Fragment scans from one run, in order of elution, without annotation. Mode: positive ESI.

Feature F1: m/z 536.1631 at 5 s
149.0448 , 47
167.0553 , 18
221.0841 , 9
223.0634 , 10
225.0423 , 4
239.0947 , 6
281.0510 , 54
299.0616 , 100
326.9646 , 3
341.0179 , 6
344.9760 , 21
359.0285 , 15
415.0362 , 42
503.1059 , 3

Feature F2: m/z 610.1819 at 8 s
149.0447 , 16
167.0552 , 6
221.0840 , 23
239.0945 , 16
281.0511 , 11
285.0094 , 28
299.0616 , 22
344.9760 , 4
355.0696 , 100
373.0802 , 2
400.9846 , 9
415.0363 , 10
418.9951 , 8
489.0549 , 2

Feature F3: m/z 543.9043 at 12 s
455.2289 , 21
481.3905 , 65
483.5273 , 28
484.1309 , 34
486.1294 , 34
498.2628 , 28
499.2130 , 91
500.3095 , 39
507.3059 , 21
509.5963 , 23
525.4323 , 38
526.2350 , 100
527.1536 , 47
534.2205 , 44

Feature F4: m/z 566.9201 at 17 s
469.4290 , 18
485.3275 , 25
486.4120 , 17
503.3864 , 44
504.4059 , 46
508.2556 , 14
511.6512 , 31
521.6216 , 48
522.3209 , 72
523.4142 , 14
526.1622 , 100
548.5914 , 82
549.5901 , 98
550.3558 , 17

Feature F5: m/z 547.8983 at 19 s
271.3260 , 19
408.2023 , 31
458.4931 , 26
466.2614 , 26
467.4531 , 44
485.5466 , 86
502.8148 , 43
503.4223 , 26
504.5360 , 22
510.4420 , 19
519.9910 , 19
529.5697 , 60
530.4536 , 100
539.1521 , 16

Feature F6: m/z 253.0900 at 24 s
138.1637 , 15
141.1826 , 3
153.1639 , 6
156.1358 , 4
165.1713 , 3
182.2178 , 2
195.2256 , 22
196.2292 , 27
210.2533 , 3
211.9697 , 3
225.0880 , 5
225.8225 , 2
235.2847 , 100
236.2348 , 20

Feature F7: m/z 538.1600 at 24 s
149.0448 , 75
151.0414 , 19
167.0554 , 29
223.0651 , 10
281.0511 , 45
282.0510 , 21
283.0478 , 58
299.0615 , 79
300.0617 , 44
301.0585 , 100
344.9753 , 10
346.9743 , 24
361.0257 , 23
417.0346 , 71

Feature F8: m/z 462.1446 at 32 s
168.9176 , 3
213.1596 , 1
341.1562 , 2
344.3059 , 1
381.3556 , 3
399.2341 , 14
400.0759 , 1
402.0216 , 4
406.3021 , 2
417.1866 , 10
427.2496 , 4
434.1402 , 1
443.6998 , 7
445.1784 , 100

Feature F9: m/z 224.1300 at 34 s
84.8900 , 81
110.1127 , 100
129.8307 , 22
134.9945 , 16
148.1737 , 18
163.0010 , 15
166.1631 , 14
181.2311 , 26
182.2072 , 74
183.1828 , 46
183.9295 , 45
185.1571 , 14
189.2401 , 24
208.2135 , 41

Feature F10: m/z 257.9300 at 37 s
136.1516 , 19
155.2013 , 14
160.1957 , 16
173.1885 , 21
174.2013 , 12
197.1296 , 18
212.0204 , 13
217.0912 , 44
221.9726 , 14
223.2444 , 18
229.1394 , 23
229.9963 , 17
231.0480 , 12
240.2623 , 100

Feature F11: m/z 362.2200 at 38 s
99.0619 , 13
157.2056 , 23
232.2935 , 55
257.1768 , 13
281.0921 , 20
299.1947 , 100
302.2517 , 49
303.0548 , 53
306.2356 , 12
317.2580 , 75
321.0848 , 32
327.2214 , 32
344.3073 , 99
345.2470 , 99

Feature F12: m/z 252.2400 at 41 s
138.1743 , 31
153.1136 , 23
180.2052 , 100
180.9900 , 4
193.2183 , 2
211.1142 , 1
224.2002 , 1
234.2801 , 7

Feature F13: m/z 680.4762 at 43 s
427.4166 , 28
495.7715 , 32
510.4405 , 33
564.3882 , 26
569.1103 , 45
590.9927 , 34
605.7112 , 29
612.8472 , 39
618.0953 , 54
620.9452 , 67
622.3860 , 23
662.3957 , 100
663.3847 , 49
671.9921 , 52

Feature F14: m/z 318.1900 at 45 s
109.1387 , 12
127.0139 , 12
191.1610 , 12
213.8480 , 18
215.2418 , 13
218.2112 , 23
243.2510 , 12
255.1958 , 48
258.2427 , 37
273.3004 , 26
275.2217 , 19
277.1906 , 13
300.2682 , 59
301.2344 , 100

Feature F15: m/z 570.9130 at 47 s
195.1996 , 9
411.2828 , 11
473.3051 , 12
507.4410 , 13
508.2806 , 22
511.2131 , 53
525.9683 , 9
527.0328 , 27
530.1547 , 35
539.8209 , 14
552.2421 , 36
553.3657 , 100
554.3812 , 33
562.0826 , 14

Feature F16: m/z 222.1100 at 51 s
111.0969 , 7
117.1089 , 9
159.1633 , 9
163.1211 , 7
179.0391 , 36
180.1366 , 9
181.0478 , 100
187.2161 , 10
199.1833 , 4
209.9231 , 4

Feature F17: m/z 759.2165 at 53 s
281.1659 , 78
282.2330 , 34
283.2142 , 46
341.2186 , 14
429.2688 , 45
430.2516 , 21
431.2382 , 35
503.2381 , 48
504.2890 , 29
505.2628 , 100
575.7871 , 13
711.3442 , 13
742.3434 , 32
743.0968 , 13

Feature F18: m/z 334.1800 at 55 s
143.1604 , 13
165.1289 , 22
204.2281 , 19
239.2996 , 13
241.2305 , 9
257.2242 , 12
270.7291 , 7
276.3232 , 9
289.3354 , 20
292.2141 , 13
300.3577 , 11
312.2621 , 20
316.2991 , 100
317.2081 , 59

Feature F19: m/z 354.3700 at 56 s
103.1237 , 100
123.1604 , 20
192.1875 , 26
257.1945 , 30
266.2816 , 20
267.1623 , 80
276.7564 , 17
295.2268 , 47
309.3659 , 45
310.3707 , 38
313.2435 , 60
314.1378 , 28
319.3745 , 47
339.2069 , 23

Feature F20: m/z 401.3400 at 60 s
199.1619 , 3
235.1696 , 3
308.1550 , 3
338.2471 , 8
341.2937 , 8
342.2371 , 4
343.3226 , 5
345.2471 , 7
357.3450 , 10
359.0697 , 6
382.4271 , 3
383.4306 , 100
384.3674 , 17
385.2567 , 4

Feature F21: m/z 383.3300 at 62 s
175.1370 , 4
243.8504 , 5
247.2963 , 17
285.3264 , 5
321.1495 , 9
323.2175 , 19
338.1248 , 10
339.2334 , 25
340.0294 , 4
342.1466 , 9
355.9949 , 5
365.3539 , 100
366.0883 , 10
375.3907 , 6

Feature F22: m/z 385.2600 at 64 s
111.1157 , 4
129.1503 , 6
255.2315 , 12
285.1394 , 4
287.2779 , 3
311.3231 , 6
322.3093 , 6
325.0518 , 9
326.3153 , 4
329.2265 , 3
340.3643 , 7
341.1787 , 9
344.3151 , 3
367.3995 , 100

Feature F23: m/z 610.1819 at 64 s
149.0449 , 16
167.0554 , 5
221.0841 , 25
225.0431 , 3
239.0947 , 16
281.0512 , 11
285.0096 , 26
299.0618 , 21
344.9766 , 5
355.0700 , 100
400.9848 , 9
415.0367 , 10
418.9951 , 8
489.0533 , 2

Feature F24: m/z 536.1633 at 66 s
149.0448 , 45
167.0554 , 17
221.0841 , 9
223.0633 , 8
225.0429 , 3
239.0950 , 5
281.0511 , 51
299.0617 , 100
326.9649 , 3
341.0177 , 6
344.9761 , 20
359.0285 , 15
415.0363 , 43
503.1058 , 3

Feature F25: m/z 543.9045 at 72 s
400.4675 , 24
445.8995 , 46
463.4813 , 50
480.7023 , 26
483.2767 , 22
484.2116 , 93
499.2021 , 100
501.1805 , 19
508.2345 , 28
525.4305 , 60
526.4791 , 84
527.2296 , 85
534.7476 , 30
535.4576 , 28

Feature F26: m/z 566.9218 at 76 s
340.1846 , 11
469.1736 , 24
504.2543 , 13
505.4585 , 18
506.8102 , 46
509.2361 , 14
511.4441 , 12
522.1697 , 24
522.9956 , 12
526.0372 , 100
531.3794 , 13
543.8217 , 19
548.7906 , 64
549.5414 , 50

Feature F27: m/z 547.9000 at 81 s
229.1403 , 22
327.3952 , 22
443.4987 , 32
485.4908 , 85
487.9814 , 30
489.4932 , 33
502.7667 , 64
503.5038 , 35
512.4101 , 24
529.4962 , 93
530.4273 , 100
531.4142 , 46
536.1586 , 22
539.2184 , 33

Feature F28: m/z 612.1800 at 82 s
149.0449 , 22
221.0840 , 28
239.0944 , 21
281.0508 , 11
285.0094 , 26
286.0094 , 12
287.0064 , 21
299.0614 , 18
301.0592 , 17
355.0695 , 65
356.0700 , 38
357.0674 , 100
402.9816 , 11
417.0345 , 11

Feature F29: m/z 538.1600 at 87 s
149.0446 , 76
151.0413 , 22
167.0551 , 29
169.0517 , 10
223.0644 , 13
281.0508 , 48
282.0515 , 18
283.0484 , 49
299.0613 , 81
300.0609 , 44
301.0586 , 100
346.9737 , 27
361.0262 , 18
417.0340 , 76

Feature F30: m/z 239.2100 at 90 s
109.0478 , 15
124.1341 , 27
125.1384 , 14
163.1976 , 12
168.1172 , 8
177.2067 , 9
178.1699 , 9
179.0775 , 29
181.1977 , 28
195.2281 , 10
198.0270 , 58
198.9470 , 14
203.2123 , 28
222.2458 , 100

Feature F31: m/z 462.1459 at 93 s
123.0540 , 2
241.1742 , 2
359.1860 , 2
381.3444 , 2
399.2768 , 14
402.1954 , 8
403.0660 , 2
417.4096 , 7
418.3088 , 2
426.3888 , 2
427.3649 , 7
432.2745 , 2
445.3107 , 100
446.1727 , 3

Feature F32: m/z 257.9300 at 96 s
96.8545 , 10
130.0262 , 9
173.1265 , 9
184.9049 , 10
197.1153 , 10
234.8970 , 12
257.9329 , 100

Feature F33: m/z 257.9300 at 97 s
81.8917 , 8
127.1649 , 22
141.1337 , 16
173.1739 , 30
179.0132 , 12
184.0408 , 8
184.8550 , 8
212.2436 , 13
213.2071 , 34
214.0558 , 33
215.9442 , 42
217.1245 , 100
221.2607 , 13
222.2750 , 16

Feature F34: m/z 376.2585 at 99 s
173.1850 , 21
181.0233 , 11
246.2602 , 31
277.8000 , 13
293.3663 , 14
317.1655 , 11
331.4027 , 53
332.2281 , 15
334.0840 , 15
335.1726 , 13
340.3390 , 13
346.4157 , 11
358.2951 , 75
359.1541 , 100

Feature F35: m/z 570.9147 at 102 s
416.1718 , 50
473.3499 , 52
507.7832 , 52
508.5166 , 44
511.2670 , 55
512.4753 , 29
525.4451 , 59
526.7545 , 72
527.4349 , 31
530.0293 , 100
549.1364 , 29
552.6157 , 95
553.4403 , 94
554.3731 , 87

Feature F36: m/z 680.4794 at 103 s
495.5749 , 19
540.3848 , 17
548.1937 , 16
568.4738 , 22
619.4465 , 17
620.3585 , 33
621.3310 , 21
623.6230 , 17
624.6852 , 40
637.1108 , 41
644.2773 , 20
662.5560 , 100
663.6215 , 82
671.8496 , 18

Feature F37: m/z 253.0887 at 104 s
99.1169 , 10
111.8492 , 6
138.0680 , 63
139.1606 , 42
142.0778 , 8
152.0055 , 17
175.2113 , 11
181.2140 , 100
193.1779 , 22
211.1571 , 38
212.2211 , 9
221.9088 , 7
225.9363 , 6
237.1779 , 7

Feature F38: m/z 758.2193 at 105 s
149.0447 , 71
167.0554 , 27
221.0844 , 39
225.0425 , 32
239.0956 , 19
281.0508 , 52
285.0093 , 13
299.0611 , 100
341.0172 , 35
344.9760 , 21
355.0684 , 46
359.0279 , 78
415.0360 , 56
429.0859 , 13

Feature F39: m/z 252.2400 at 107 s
113.0966 , 12
138.1218 , 100
140.1505 , 48
152.1843 , 3
153.1857 , 65
166.1696 , 7
191.1288 , 2
192.2210 , 4
207.2268 , 5
209.2510 , 3
211.1160 , 5
217.2103 , 3
234.1976 , 36
235.2535 , 17

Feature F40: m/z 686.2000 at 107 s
149.0443 , 33
221.0840 , 41
225.0430 , 32
239.0951 , 28
341.0183 , 30
342.0154 , 19
343.0146 , 44
355.0693 , 50
356.0689 , 32
357.0667 , 51
359.0286 , 99
360.0291 , 46
361.0253 , 100
431.0865 , 41

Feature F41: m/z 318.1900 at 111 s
99.9084 , 7
125.0185 , 6
155.1858 , 8
157.1553 , 7
218.1472 , 8
232.1652 , 12
251.8488 , 7
258.1788 , 21
275.3243 , 13
277.0881 , 16
283.3545 , 8
295.2527 , 11
300.2115 , 47
301.2010 , 100

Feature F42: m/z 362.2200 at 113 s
146.1186 , 10
160.1938 , 12
269.2708 , 9
279.2625 , 13
288.3342 , 12
299.2965 , 80
302.3522 , 22
317.1465 , 56
318.0829 , 19
320.1241 , 12
321.1452 , 24
344.2614 , 63
345.1955 , 100
353.8528 , 11

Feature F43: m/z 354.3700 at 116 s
156.9282 , 10
211.2279 , 12
255.9986 , 10
257.0058 , 25
267.2833 , 20
295.2435 , 43
296.1183 , 16
309.3056 , 17
311.3080 , 12
313.1362 , 23
322.0978 , 10
336.3420 , 73
337.2843 , 100
338.2784 , 10

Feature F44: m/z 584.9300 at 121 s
325.2769 , 25
455.4437 , 23
521.3077 , 40
522.2822 , 47
525.1575 , 70
529.7182 , 24
540.3101 , 50
541.2293 , 30
549.3915 , 25
566.1364 , 42
567.3582 , 100
568.4442 , 63
575.3940 , 25
576.2957 , 60

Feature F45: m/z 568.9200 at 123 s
437.2818 , 27
471.3201 , 32
484.2526 , 25
495.3007 , 27
509.8936 , 48
511.3359 , 28
512.5143 , 24
524.2776 , 41
525.3183 , 54
528.1586 , 54
538.0253 , 22
546.8640 , 27
551.2499 , 100
552.0130 , 21

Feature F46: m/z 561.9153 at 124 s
297.2797 , 10
362.1346 , 13
463.9047 , 12
481.5274 , 22
486.9257 , 9
498.2504 , 14
499.2822 , 33
501.7483 , 9
502.4940 , 12
503.7662 , 15
517.2277 , 15
521.4033 , 9
544.0385 , 100
544.9910 , 48

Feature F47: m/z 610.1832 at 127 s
149.0447 , 15
167.0553 , 6
221.0839 , 24
225.0426 , 2
239.0945 , 15
281.0508 , 11
285.0093 , 30
299.0615 , 22
344.9759 , 5
355.0694 , 100
400.9842 , 9
415.0358 , 10
418.9949 , 8
489.0558 , 3

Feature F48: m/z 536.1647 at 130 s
149.0447 , 48
167.0553 , 17
221.0838 , 10
223.0632 , 9
239.0943 , 6
281.0509 , 53
299.0615 , 100
326.9651 , 3
341.0172 , 7
344.9757 , 22
355.0691 , 3
359.0281 , 17
415.0361 , 45
503.1073 , 3

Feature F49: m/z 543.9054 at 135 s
424.2543 , 19
428.2963 , 16
463.5034 , 38
481.4241 , 46
484.2189 , 50
487.2748 , 30
488.4730 , 16
499.3354 , 34
508.1761 , 17
509.4702 , 17
514.6677 , 24
525.3672 , 45
526.1168 , 84
527.2104 , 100

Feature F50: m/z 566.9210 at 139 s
425.2740 , 9
469.1942 , 11
485.3297 , 8
493.0837 , 10
503.5734 , 9
505.2222 , 16
506.7022 , 9
507.4112 , 25
511.5048 , 12
522.2334 , 21
524.7299 , 9
526.0936 , 100
549.1530 , 48
549.8482 , 19

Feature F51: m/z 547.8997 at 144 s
407.4795 , 18
469.1375 , 34
484.5071 , 21
485.4307 , 36
492.7938 , 18
502.9111 , 24
503.8701 , 31
504.7899 , 16
513.4859 , 28
525.2978 , 15
529.6594 , 100
530.6824 , 58
531.4459 , 21
538.7535 , 14

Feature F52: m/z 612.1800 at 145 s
149.0448 , 23
221.0841 , 27
223.0805 , 12
239.0945 , 17
281.0510 , 11
285.0095 , 28
287.0063 , 23
299.0615 , 18
301.0588 , 14
355.0696 , 57
356.0704 , 34
357.0673 , 100
417.0343 , 13
420.9937 , 11

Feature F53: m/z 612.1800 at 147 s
221.1394 , 3
281.1467 , 5
282.1594 , 4
283.2204 , 4
355.1931 , 49
356.1872 , 43
357.1769 , 100
357.7812 , 8
371.2777 , 5
373.2056 , 10
491.3328 , 3
579.3540 , 13
593.7987 , 3
595.0502 , 12

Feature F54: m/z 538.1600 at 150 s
149.0446 , 75
151.0413 , 20
167.0550 , 27
223.0656 , 13
281.0508 , 47
282.0508 , 20
283.0481 , 64
299.0613 , 86
300.0617 , 40
301.0585 , 100
346.9737 , 28
361.0249 , 16
416.0360 , 14
417.0342 , 79

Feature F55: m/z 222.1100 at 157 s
58.0780 , 2
84.1026 , 3
124.9989 , 5
130.1713 , 1
153.8635 , 3
171.9810 , 3
173.8555 , 5
178.1964 , 100
178.9993 , 5
180.2238 , 6
187.1694 , 6
195.2350 , 3
205.1467 , 20

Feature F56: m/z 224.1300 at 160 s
107.1117 , 6
110.1365 , 6
127.1155 , 12
128.9379 , 7
150.1978 , 7
162.2009 , 7
164.2007 , 14
165.1793 , 7
177.1588 , 7
181.0653 , 10
183.1346 , 8
197.0392 , 6
206.2161 , 100
208.2284 , 9

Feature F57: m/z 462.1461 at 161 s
381.4510 , 8
383.3080 , 3
388.3174 , 3
399.4230 , 29
402.4006 , 3
405.2079 , 3
416.4062 , 8
417.4589 , 19
427.4658 , 6
430.3698 , 5
443.4659 , 5
445.2895 , 100
453.0990 , 4
453.9631 , 7

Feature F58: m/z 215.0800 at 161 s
117.9593 , 43
129.0551 , 44
130.0489 , 50
138.8322 , 41
139.0157 , 73
155.0698 , 65
155.1180 , 94
159.0285 , 40
169.0855 , 68
173.0967 , 60
187.1119 , 100
191.9714 , 51
197.0560 , 48
197.0817 , 58

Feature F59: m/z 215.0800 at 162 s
103.0785 , 2
115.0171 , 3
129.1137 , 10
145.1188 , 2
155.1743 , 15
156.1892 , 2
158.0873 , 2
167.1498 , 1
169.1939 , 9
174.0461 , 1
179.1009 , 13
180.8529 , 3
186.2073 , 2
197.2234 , 100

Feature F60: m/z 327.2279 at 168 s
133.1100 , 36
177.1887 , 18
211.2003 , 6
239.2778 , 7
251.2425 , 22
269.3029 , 5
271.2520 , 100
272.1817 , 3
281.3156 , 12
283.3034 , 10
285.3549 , 7
295.3424 , 17
309.3328 , 93
310.3120 , 12

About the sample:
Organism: Homo sapiens
Mass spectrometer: LTQ Orbitrap Velos
Material: primary human airway epithelial cells
Method: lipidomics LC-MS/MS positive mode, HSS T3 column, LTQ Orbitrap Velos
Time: 0 h
Treatment: icMERS-CoV infection
Title: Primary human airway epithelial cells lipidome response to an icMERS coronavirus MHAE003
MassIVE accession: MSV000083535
